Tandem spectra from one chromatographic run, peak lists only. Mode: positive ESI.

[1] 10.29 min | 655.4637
<peak_mz>185.0122 215.0595 247.2519 257.0780 261.1243 261.2216 281.1021 299.1141 323.2325 323.2597 333.1674 335.1749 336.1819 337.1847 337.2467 338.1869 339.1848 340.1907 351.2515 352.1767 352.2556 353.1960 354.1945 355.1948 356.2008 357.1955 371.1954 372.1924 373.2074 637.4548 653.4497 655.4622</peak_mz>
<abundance>3 2 3 2 2 4 2 3 3 4 2 11 10 69 3 23 4 3 4 2 6 11 4 100 27 6 3 2 8 2 2 6</abundance>

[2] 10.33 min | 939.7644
<peak_mz>165.0903 339.2215 340.2251 355.2129 357.2324 358.2405 359.2380 375.2454 376.2497 613.8854 622.4973 637.4819 638.4764 639.2769 639.4934 640.4933 641.4953 642.4958</peak_mz>
<abundance>7 20 4 2 29 9 3 11 4 2 2 3 2 2 100 35 9 2</abundance>

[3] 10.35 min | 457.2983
<peak_mz>86.9308 91.0521 99.0898 105.0719 119.0844 123.0782 131.0836 137.0967 147.1151 149.0717 150.1341 151.1173 157.0835 158.1166 158.9590 160.0848 161.1321 163.0942 165.0914 166.0983 178.1260 207.0537 210.1629 216.8693 230.1636 235.0962 244.9845 251.1362 254.0742 337.1780 339.2224 346.2527 357.2335 396.2159 455.3368 457.2969</peak_mz>
<abundance>4 4 4 4 6 4 4 3 3 3 4 6 4 4 4 5 4 3 100 5 4 4 4 4 4 4 3 4 3 4 4 3 4 3 8 55</abundance>

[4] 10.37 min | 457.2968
<peak_mz>107.0510 107.0864 118.0839 121.1037 130.0841 136.1196 151.1466 155.1190 155.9296 161.1343 165.0915 166.0996 168.1076 188.1888 196.1286 203.1023 203.1406 205.0847 205.1645 222.1407 223.1699 228.1535 261.2563 282.1667 293.2112 313.1935 323.2534 337.1853 338.8872 339.2220 340.2144 355.1987 399.2577 439.2838 440.3667 457.2957</peak_mz>
<abundance>5 5 5 9 5 5 6 5 5 5 88 16 6 5 6 6 5 5 9 6 5 6 5 5 7 6 8 9 5 11 5 6 7 6 5 100</abundance>

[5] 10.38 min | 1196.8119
<peak_mz>104.1043 142.0881 156.1407 168.1462 191.7889 241.2098 299.1360 302.8017 385.1989 467.2054 478.0605 512.4354 553.3700 554.3970 567.2573 568.1003 584.8372 589.8472 597.2599 599.3570 619.7275 621.8671 697.7079 706.7205 726.3701 729.2604 747.2940 779.5556 784.1832 879.6545 984.7024 1016.4160 1021.3651 1084.7024 1166.5419 1196.8142</peak_mz>
<abundance>3 3 4 3 3 3 4 4 4 3 4 3 3 4 3 3 3 4 3 4 3 4 3 3 3 3 4 3 3 3 3 3 3 4 3 100</abundance>

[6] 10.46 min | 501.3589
<peak_mz>133.1031 139.0621 139.0809 155.0819 177.1035 179.1012 185.0309 192.0589 199.0523 209.1872 213.8734 219.0409 225.1759 228.0665 235.9992 237.1549 250.1795 250.2109 253.0677 253.0993 255.2448 275.2116 277.1441 279.1669 316.1167 328.7117 348.0304 354.9058 387.2461 426.3028 428.7812 429.1064 433.1915 483.8410 498.3640 501.3589</peak_mz>
<abundance>4 5 5 4 3 4 4 3 5 4 4 4 4 4 4 4 4 4 4 4 3 4 4 4 4 6 4 4 4 4 4 4 4 4 4 100</abundance>

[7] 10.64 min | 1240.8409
<peak_mz>194.1196 224.1651 224.1869 275.9510 296.1939 312.1676 321.2337 340.2282 353.3021 423.3181 436.3304 456.2037 485.3713 567.3433 630.4080 664.3874 697.8874 718.6237 731.4693 797.8526 799.5271 909.6978 915.9917 1082.1108 1167.7750 1183.8241 1208.5521 1210.2532 1210.8279 1211.8339 1212.8395 1213.8262 1215.0640 1220.8812 1238.8307 1240.8431</peak_mz>
<abundance>4 5 4 4 3 3 3 7 3 3 4 3 6 3 4 3 4 3 3 3 3 3 3 3 4 3 3 4 100 81 21 12 3 4 5 80</abundance>

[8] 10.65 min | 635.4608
<peak_mz>100.1115 135.1221 137.0979 142.9426 182.1198 184.0860 185.8730 197.0902 224.1676 239.1797 273.0496 307.8244 317.2135 321.2416 322.2485 335.1261 336.6847 337.1718 337.2066 338.2065 340.1732 354.1575 355.2180 356.2217 371.1888 373.2296 374.2397 374.4226 495.2852 544.3483 552.3263 556.3434 608.6592 632.3709 633.4382 635.4564</peak_mz>
<abundance>10 8 8 8 11 10 8 8 13 8 9 8 8 29 20 8 8 11 62 20 9 8 100 25 9 61 11 8 8 8 8 9 8 8 10 30</abundance>

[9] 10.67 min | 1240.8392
<peak_mz>112.0507 141.1303 142.0836 156.1036 224.1709 291.1763 340.2296 555.2920 562.8024 614.9031 668.9907 695.4791 756.7086 821.5576 846.4186 853.5931 861.8071 937.4182 1193.8235 1201.8816 1202.8284 1203.8184 1207.7234 1209.2966 1210.8292 1211.8252 1212.0250 1212.5325 1212.8351 1213.0104 1213.8118 1213.8427 1214.8290 1217.9191 1238.8260 1240.8325</peak_mz>
<abundance>4 4 4 4 5 4 7 4 4 4 3 5 3 4 4 5 3 4 4 3 5 4 4 4 100 73 5 4 35 4 6 9 4 3 6 67</abundance>

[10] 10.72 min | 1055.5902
<peak_mz>197.1674 247.1457 272.1072 275.1414 322.2131 346.1795 357.2001 358.1836 385.1941 403.2004 404.2042 454.2171 472.2285 473.2229 474.2287 496.2620 516.2855 567.3022 568.3069 585.3137 587.3233 609.3450 678.3698 679.3768 696.3854 697.3809 698.3923 699.4072 747.3604 791.4573 792.4611 793.4548 860.4402 861.4382 922.5624 973.5284</peak_mz>
<abundance>22 29 62 42 26 30 24 26 39 79 26 100 36 29 24 66 56 41 23 21 57 44 73 29 31 21 28 32 38 55 42 27 35 28 48 27</abundance>

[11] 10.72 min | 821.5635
<peak_mz>117.0737 134.1029 146.1114 149.0647 216.2466 223.1466 261.1766 266.1441 272.2621 301.2168 337.2057 349.2744 355.2658 356.2692 374.2883 377.2669 383.3372 386.2461 413.2550 431.2818 469.2753 521.3375 522.2928 523.3063 526.3706 537.8201 552.3735 613.8740 626.2630 628.9122 649.5215 654.4294 724.3748 729.5516 783.2668 821.5622</peak_mz>
<abundance>3 3 3 4 4 3 4 3 3 3 3 3 11 7 3 3 3 3 4 6 3 4 3 3 3 3 3 3 3 3 3 3 4 4 3 100</abundance>

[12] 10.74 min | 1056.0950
<peak_mz>169.0997 197.1630 247.1464 272.1076 275.1408 322.2138 357.1977 385.1944 386.1963 393.2554 394.2548 403.2000 404.2011 454.2161 455.2198 474.2344 496.2645 516.2891 567.3045 568.3071 586.2994 587.3279 588.3268 609.3458 610.3496 644.3422 678.3700 679.3736 697.3940 698.4014 747.3591 791.4606 792.4507 860.4502 861.4321 922.5421</peak_mz>
<abundance>37 35 27 86 44 29 27 77 38 63 28 100 30 97 49 37 72 62 35 30 26 31 31 55 27 57 99 30 31 36 69 67 64 44 35 38</abundance>

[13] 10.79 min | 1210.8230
<peak_mz>210.1510 225.1643 264.3212 287.9968 329.1556 355.2396 419.2654 437.1656 472.3071 480.1324 524.3798 548.3443 554.1547 586.1994 606.9100 611.3990 618.1017 668.7088 676.4982 685.3470 726.5428 735.5234 761.2324 807.6190 837.5171 856.5115 903.0735 1007.4957 1063.0181 1078.5508 1099.7596 1154.6257 1172.8278 1190.8865 1208.7861 1210.8242</peak_mz>
<abundance>4 4 5 4 4 4 4 4 4 5 4 4 4 4 6 4 6 4 4 4 4 4 5 4 5 4 4 5 4 4 4 4 4 4 13 100</abundance>

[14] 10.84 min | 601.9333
<peak_mz>100.0405 100.1129 114.0920 128.1079 138.1300 142.0868 154.0869 156.1022 156.1391 157.1012 166.1236 171.1503 182.1197 184.1359 185.1316 194.1172 199.1451 210.1498 224.1662 241.1926 251.1838 253.1964 263.2431 269.1861 270.1847 271.1823 284.1960 285.2079 298.2181 323.2346 340.2233 347.2523 397.2836 398.2843 425.3140 599.3898</peak_mz>
<abundance>24 31 42 23 13 16 15 42 100 34 42 21 18 19 17 22 97 27 60 28 14 13 15 23 55 16 15 19 34 18 28 18 27 14 38 18</abundance>

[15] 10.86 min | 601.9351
<peak_mz>100.0411 100.1117 114.0952 128.1079 142.0889 156.1022 156.1395 157.1026 166.1229 171.1500 184.1346 194.1151 199.1458 200.1491 210.1493 213.1258 224.1660 241.1927 251.1830 269.1909 270.1847 271.1892 284.2022 298.2180 299.2152 312.2261 323.2349 326.2446 341.2150 347.7476 383.2732 384.2729 397.2857 398.2864 425.3163 567.3896</peak_mz>
<abundance>18 67 18 24 29 34 85 37 17 41 15 20 100 17 24 24 58 41 13 19 57 13 20 29 14 12 31 16 16 18 16 16 56 14 29 13</abundance>

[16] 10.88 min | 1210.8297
<peak_mz>146.0968 156.1396 163.0893 211.1541 283.0994 322.2928 377.2536 401.1696 433.0520 471.3666 512.3731 533.2840 558.3503 578.3521 594.8940 613.4254 613.9123 614.4376 614.8934 615.8698 620.8621 621.9225 674.4380 681.3198 690.4717 818.3021 832.9807 857.5092 912.4038 1099.7224 1189.8528 1190.8528 1207.7513 1207.9171 1208.3041 1210.8289</peak_mz>
<abundance>3 2 2 2 2 2 3 2 2 2 2 2 3 2 2 2 4 2 2 2 2 3 2 2 2 2 2 2 2 4 5 2 2 2 2 100</abundance>

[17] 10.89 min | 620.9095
<peak_mz>133.0835 140.0697 165.0918 182.1129 183.1218 210.1502 290.9308 291.9400 303.2347 309.9626 311.9424 331.9553 349.9942 351.9702 353.9592 373.9726 393.9778 395.9756 413.9825 415.9751 455.9915 475.9953 477.9930 488.3264 507.8119 529.3436 540.0132 541.0104 550.8831 558.0249 564.8624 565.3599 565.8677 611.9114 613.8945 620.9085</peak_mz>
<abundance>9 8 31 10 8 12 10 9 8 8 8 14 8 12 8 8 29 8 13 26 25 20 51 8 9 10 100 14 9 20 40 30 9 11 10 46</abundance>

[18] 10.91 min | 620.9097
<peak_mz>100.1106 165.0900 168.0073 182.1186 191.9574 210.1519 224.1691 248.9814 289.9441 290.9287 291.9406 292.9223 292.9461 309.9670 331.9552 351.9619 352.9428 353.9607 371.9753 373.9702 393.9719 395.9676 413.9791 415.9767 455.9974 475.9979 477.0100 477.9934 540.0107 541.0112 558.0283 564.8580 565.3625 565.8688 611.8900 620.9089</peak_mz>
<abundance>10 13 12 9 9 16 9 9 11 9 11 9 9 9 23 11 9 13 9 12 26 15 25 21 10 23 9 34 100 14 41 38 22 22 9 41</abundance>

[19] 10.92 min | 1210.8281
<peak_mz>173.0977 212.1272 240.2692 312.1464 312.2413 334.2090 393.2106 397.2852 425.3321 465.3945 469.3394 531.3897 565.8716 568.3947 613.8937 615.3862 641.5413 645.3077 684.8107 691.7988 773.2622 848.6580 859.9465 860.7803 912.0012 916.8460 982.0504 1062.7334 1183.8170 1189.8583 1190.8904 1193.0817 1206.8523 1208.7667 1208.8448 1210.8280</peak_mz>
<abundance>3 4 3 3 3 3 2 3 3 3 3 3 3 4 3 3 3 3 3 3 3 3 3 3 3 3 3 4 3 3 3 3 3 3 3 100</abundance>

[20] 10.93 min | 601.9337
<peak_mz>100.0412 100.1125 114.0930 128.1080 142.0885 143.0841 156.1021 156.1388 157.1018 157.1436 166.1240 171.1505 182.1169 184.1316 194.1185 199.1444 200.1491 210.1504 212.1299 224.1661 225.1679 241.1919 242.1921 269.1892 270.1841 271.1877 284.1987 298.2134 299.2202 323.2354 341.2209 354.2800 383.2678 397.2833 425.3148 510.3672</peak_mz>
<abundance>28 85 18 41 50 16 63 100 31 22 32 36 21 21 25 91 17 31 23 88 12 64 17 32 65 18 24 45 16 28 16 20 13 29 29 18</abundance>

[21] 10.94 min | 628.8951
<peak_mz>100.1134 132.1098 141.1585 142.1214 182.1438 201.1725 204.1863 210.1495 224.1655 253.1571 271.1837 290.1831 318.6664 327.2325 339.6819 358.6867 377.2748 378.2591 388.2377 388.3617 393.2422 396.2357 403.2701 439.2497 452.7399 495.7949 514.8094 532.2833 573.3475 598.3212 599.2210 613.8817 614.3793 620.3979 620.4504 621.3866</peak_mz>
<abundance>44 14 14 21 14 14 13 54 100 22 18 13 17 16 26 13 24 14 13 14 15 24 16 15 13 14 14 15 13 14 14 18 19 29 16 16</abundance>

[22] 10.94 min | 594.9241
<peak_mz>96.0855 100.0776 100.1129 101.0624 114.0903 125.0947 128.1083 152.1094 156.1394 157.1006 157.1402 162.1360 163.1467 166.1211 171.1544 194.1199 199.1461 210.1492 212.1292 213.1792 224.1675 241.1936 256.1666 270.1910 284.1979 298.2161 323.2326 325.2262 344.1793 354.2794 369.2518 383.2681 425.3088 426.3068 460.8086 496.3452</peak_mz>
<abundance>17 17 92 16 18 20 23 17 100 37 27 17 18 16 20 18 60 59 50 16 22 35 26 33 17 27 26 21 16 20 25 37 38 18 22 21</abundance>

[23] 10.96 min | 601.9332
<peak_mz>100.0397 100.1125 114.0923 128.1077 138.1291 142.0874 156.1022 156.1395 157.0992 157.1425 166.1243 171.1492 184.1322 194.1187 199.1447 199.1798 210.1507 212.1281 224.1651 225.1654 241.1920 242.1932 256.1673 269.1891 270.1839 271.1876 284.1986 298.2158 323.2360 340.2295 354.2765 383.2731 397.2828 425.3116 510.3701 524.3834</peak_mz>
<abundance>9 55 23 30 16 16 31 100 25 19 20 35 15 12 49 8 16 18 60 12 41 14 11 25 29 9 17 27 25 9 18 11 26 24 14 9</abundance>

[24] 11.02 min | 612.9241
<peak_mz>100.1124 127.0841 128.1096 133.0917 136.1104 156.1396 156.1606 167.1220 168.1025 169.1375 199.1459 210.1527 224.1650 225.1548 233.9668 241.1899 269.1906 270.1789 285.2116 323.7858 326.2345 335.1397 409.2075 492.8289 493.3332 518.3878 547.3084 548.3947 557.3955 557.8376 557.8774 558.3452 591.5431 600.4044</peak_mz>
<abundance>100 16 61 16 17 48 16 21 21 16 20 33 59 16 16 16 22 28 16 15 17 18 28 23 15 16 15 18 17 19 24 25 16 20</abundance>

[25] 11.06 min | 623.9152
<peak_mz>100.1126 210.1498 224.1596 289.9466 307.2603 331.9525 351.9635 353.9615 393.9723 413.9807 415.9790 455.9875 475.9955 477.9911 540.0140 541.0075 558.0201 564.8603 565.3612 565.8604 612.4093 612.8960 620.9053 621.4105 621.9072 622.0355 622.4143 623.9215</peak_mz>
<abundance>2 4 3 3 5 2 2 3 3 3 4 3 6 4 13 2 6 9 7 4 3 3 5 8 3 100 3 4</abundance>

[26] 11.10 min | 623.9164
<peak_mz>182.1188 210.1498 224.1643 308.2683 331.9586 351.9628 353.9638 393.9738 413.9760 415.9769 455.9886 475.9984 477.9949 540.0114 558.0243 564.8644 565.3622 565.8708 566.3526 566.8604 612.4108 620.9120 621.4090 621.9133 622.0343 622.4062 623.9171</peak_mz>
<abundance>2 3 4 3 3 2 2 5 3 3 5 3 6 16 7 6 6 4 3 2 3 6 8 3 100 3 8</abundance>

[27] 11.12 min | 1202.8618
<peak_mz>128.1081 142.0863 156.1031 156.1391 166.1216 194.1190 199.1453 210.1512 212.1296 224.1662 225.1697 241.1929 269.1879 298.2154 322.2155 323.2324 340.2251 368.2947 397.2842 425.3131 426.3192 449.3170 524.3846 566.3953 567.3986 637.4658 675.4839 676.4907 693.4954 694.4936 821.5950 934.6879 1090.7817 1184.8496 1185.8530 1202.8655</peak_mz>
<abundance>12 37 26 14 13 22 29 30 56 95 11 11 12 24 15 17 12 11 29 54 14 15 19 11 12 13 22 11 19 23 14 13 15 26 17 100</abundance>

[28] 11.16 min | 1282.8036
<peak_mz>200.1391 210.1427 224.1687 274.1046 377.2468 429.2710 460.7316 510.8168 512.1204 607.4134 620.9262 621.9119 627.1624 629.8868 678.7634 722.4058 993.2915 1128.7102 1129.7238 1130.7455 1132.7305 1134.7075 1134.7528 1135.7384 1206.8724 1224.6731 1224.8464 1225.5959 1225.8438 1226.0300 1226.3226 1226.8370 1227.8444 1230.6814 1282.8097 1282.8195</peak_mz>
<abundance>3 3 3 3 3 3 3 3 3 3 3 5 3 5 4 3 3 9 5 3 5 5 5 7 3 3 100 4 95 4 3 24 11 4 16 13</abundance>

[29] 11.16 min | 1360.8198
<peak_mz>177.0585 235.1144 288.0840 381.3930 390.2087 393.2578 403.0863 565.1478 581.2518 593.3427 594.3163 620.9024 621.4111 655.2979 701.4724 704.4290 737.4533 806.5559 934.5953 986.6370 1013.6169 1066.9277 1129.7036 1130.7234 1224.8480 1225.0121 1225.8429 1226.1343 1226.2280 1226.8461 1227.8575 1230.5055 1231.0333 1236.1390 1251.7373 1360.8004</peak_mz>
<abundance>3 3 3 4 3 4 4 3 3 4 3 3 4 3 5 4 3 3 3 3 4 3 3 5 100 6 58 3 4 27 5 3 3 3 3 3</abundance>

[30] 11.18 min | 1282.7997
<peak_mz>135.0478 195.1342 224.1629 297.2204 334.1174 431.2825 439.2781 451.2698 557.8417 594.9793 621.9109 625.4056 629.3856 629.8899 630.3565 631.3962 704.4597 918.4275 1077.7969 1128.7345 1128.8665 1129.6965 1129.7931 1129.9938 1130.6985 1134.7401 1135.7415 1136.7745 1144.5465 1181.3057 1224.8359 1225.0554 1225.8429 1226.8484 1227.8206 1282.8010</peak_mz>
<abundance>4 5 7 4 4 4 4 4 5 4 5 4 4 4 4 4 4 5 4 11 4 10 5 4 4 9 7 5 4 4 100 5 66 24 9 14</abundance>

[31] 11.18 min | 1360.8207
<peak_mz>179.9636 224.1685 263.2131 327.1346 411.7198 417.7635 544.2078 623.9290 629.4385 673.3616 710.2698 736.6699 812.7936 828.4926 1034.9589 1089.1160 1128.7146 1129.7296 1130.3009 1135.7339 1147.6730 1204.5863 1210.8033 1224.8407 1225.6086 1225.8457 1226.0094 1226.0881 1226.8560 1227.0496 1227.2406 1227.8395 1228.0176 1230.8054 1231.1166 1297.7170</peak_mz>
<abundance>4 4 5 5 5 5 4 5 4 4 5 7 6 4 4 4 5 8 4 7 4 4 4 100 4 87 5 6 35 4 6 15 5 4 4 4</abundance>

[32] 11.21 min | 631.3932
<peak_mz>100.1116 101.1133 128.1086 156.1049 182.1183 199.1405 210.1502 211.1496 224.1652 225.1743 253.1601 297.1666 323.2260 327.2344 339.6878 374.7066 375.2038 418.7307 438.2533 439.2541 440.2623 460.2511 496.2471 496.3051 517.3123 563.3124 572.8440 573.3469 573.8541 619.8840 620.3798 620.9031 622.3921 628.8936 629.3964 629.8867</peak_mz>
<abundance>63 14 18 15 30 24 70 15 100 16 20 14 14 15 20 15 22 15 25 25 18 18 16 22 14 15 29 24 24 34 37 21 14 27 17 25</abundance>

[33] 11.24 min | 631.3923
<peak_mz>100.1124 101.1165 140.0721 182.1198 183.0775 210.1521 211.1560 224.1652 225.1652 253.1569 339.6982 340.6889 374.6945 375.7042 397.2779 398.2829 438.2598 438.7508 439.2643 439.7654 452.7513 453.2413 481.7948 494.7847 501.2922 572.8442 573.3511 573.8491 574.3404 620.3866 620.8796 621.3842 628.4030 628.9000 629.3971 629.8915</peak_mz>
<abundance>48 16 21 22 14 48 20 100 14 33 22 19 15 17 16 14 22 22 19 16 17 15 16 15 17 41 44 34 14 55 17 14 16 18 31 21</abundance>

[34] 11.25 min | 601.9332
<peak_mz>100.0402 100.1127 114.0917 128.1073 138.1279 142.0872 156.1031 156.1388 157.0982 157.1413 166.1233 171.1505 184.1332 194.1189 199.1450 210.1495 212.1278 224.1659 225.1687 241.1913 256.1698 269.1866 270.1826 271.1891 284.1971 298.2141 323.2346 341.2204 354.2773 383.2685 397.2827 411.3010 425.3155 426.3143 468.3252 510.3697</peak_mz>
<abundance>15 82 17 31 11 23 39 100 26 9 15 42 15 15 74 22 14 81 12 47 10 17 48 8 17 37 17 10 11 8 29 8 27 9 8 10</abundance>

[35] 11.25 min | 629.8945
<peak_mz>100.1141 128.1083 154.0844 156.0993 182.1166 183.0742 199.1482 210.1511 224.1657 225.1695 226.1755 253.1570 339.6891 418.2391 438.2613 439.2659 440.2548 453.7570 481.2850 481.7754 493.2482 495.3075 496.8078 530.3165 558.3530 572.3514 572.8458 573.3532 573.8510 574.3547 619.8818 620.3876 620.8917 621.3812 623.3173 629.8931</peak_mz>
<abundance>50 18 18 17 39 18 23 76 100 28 22 31 28 19 39 30 19 21 20 18 21 49 18 22 19 21 35 26 24 23 40 31 26 28 29 51</abundance>

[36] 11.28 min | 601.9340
<peak_mz>100.0399 100.1130 114.0922 128.1078 138.1297 142.0866 143.0838 156.1025 156.1386 157.0987 157.1412 166.1236 171.1500 184.1334 194.1181 199.1453 210.1501 212.1275 224.1656 225.1672 227.1753 241.1925 242.1957 269.1866 270.1826 284.1990 298.2147 323.2334 326.2459 340.2235 354.2777 397.2823 398.2895 425.3147 426.3208 567.3889</peak_mz>
<abundance>14 82 22 30 10 29 14 42 100 26 12 20 34 22 14 73 21 13 82 10 10 46 13 23 49 17 43 25 9 10 21 22 12 32 14 10</abundance>

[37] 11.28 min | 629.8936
<peak_mz>100.1120 101.1146 168.1046 182.1196 199.1454 210.1496 211.1560 224.1654 225.1697 253.1573 297.1658 310.2278 339.6838 375.2118 386.7334 397.2060 438.2523 438.7650 439.2472 439.7715 440.2399 453.7657 512.3000 516.2961 557.8467 564.2649 572.8402 573.3502 573.8559 575.8535 619.8871 620.3907 620.8891 621.3727 621.4055 629.8853</peak_mz>
<abundance>82 13 13 15 19 94 13 100 17 16 17 12 26 15 13 13 17 13 14 14 13 14 14 15 13 13 34 22 23 13 34 24 19 19 16 21</abundance>

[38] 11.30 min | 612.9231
<peak_mz>100.0408 100.1131 101.1154 133.0879 156.1405 171.1498 210.1483 213.1330 224.1664 225.1679 241.1892 270.1780 298.2145 323.2252 358.2328 393.7614 400.2653 429.2530 429.2882 429.7852 436.7908 492.8206 500.3311 500.8391 548.3939 549.4097 549.8518 556.3781 556.8775 557.3834 557.8815 560.3784 561.3819 588.3741 604.3983 612.9218</peak_mz>
<abundance>9 100 15 8 19 12 14 11 38 10 18 16 13 8 13 9 8 9 12 13 8 9 11 13 11 9 9 15 26 10 14 8 8 15 10 11</abundance>

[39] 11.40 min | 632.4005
<peak_mz>100.1126 182.1159 183.1211 210.1494 211.1539 224.1645 225.1685 228.1465 253.1511 312.1560 318.1726 375.7127 397.2130 399.2158 439.2490 439.7644 440.7600 451.2568 481.7855 483.2480 484.2307 495.8043 498.2688 516.2921 566.2892 572.8413 573.3434 573.8574 574.3549 609.3135 619.8829 622.3959 624.3217 629.8879 630.3961 630.8943</peak_mz>
<abundance>100 32 18 40 15 94 20 13 20 15 15 14 16 15 16 17 19 13 24 13 13 16 13 14 15 18 18 17 19 14 16 19 13 22 26 22</abundance>

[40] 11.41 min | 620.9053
<peak_mz>100.1130 125.9904 182.1143 204.9792 210.1550 224.1657 287.9481 289.9466 329.9608 331.9532 334.9313 353.9601 393.9713 413.9763 415.9777 416.2778 453.2991 455.9904 476.0017 477.9916 478.9871 488.8270 489.3228 540.0103 541.0038 550.8558 551.3707 558.0181 564.8581 565.3640 565.8638 567.8688 611.9008 612.3885 612.8913 620.9046</peak_mz>
<abundance>26 11 9 8 17 23 9 12 12 10 10 15 21 13 10 9 9 21 12 31 16 11 11 79 8 15 10 24 100 47 16 18 22 14 12 73</abundance>

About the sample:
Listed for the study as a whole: Homo sapiens, Rattus norvegicus
Acquired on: maXis
Preparation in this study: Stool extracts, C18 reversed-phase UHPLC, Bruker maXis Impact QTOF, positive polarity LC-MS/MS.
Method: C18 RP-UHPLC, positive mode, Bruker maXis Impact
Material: stool
Project: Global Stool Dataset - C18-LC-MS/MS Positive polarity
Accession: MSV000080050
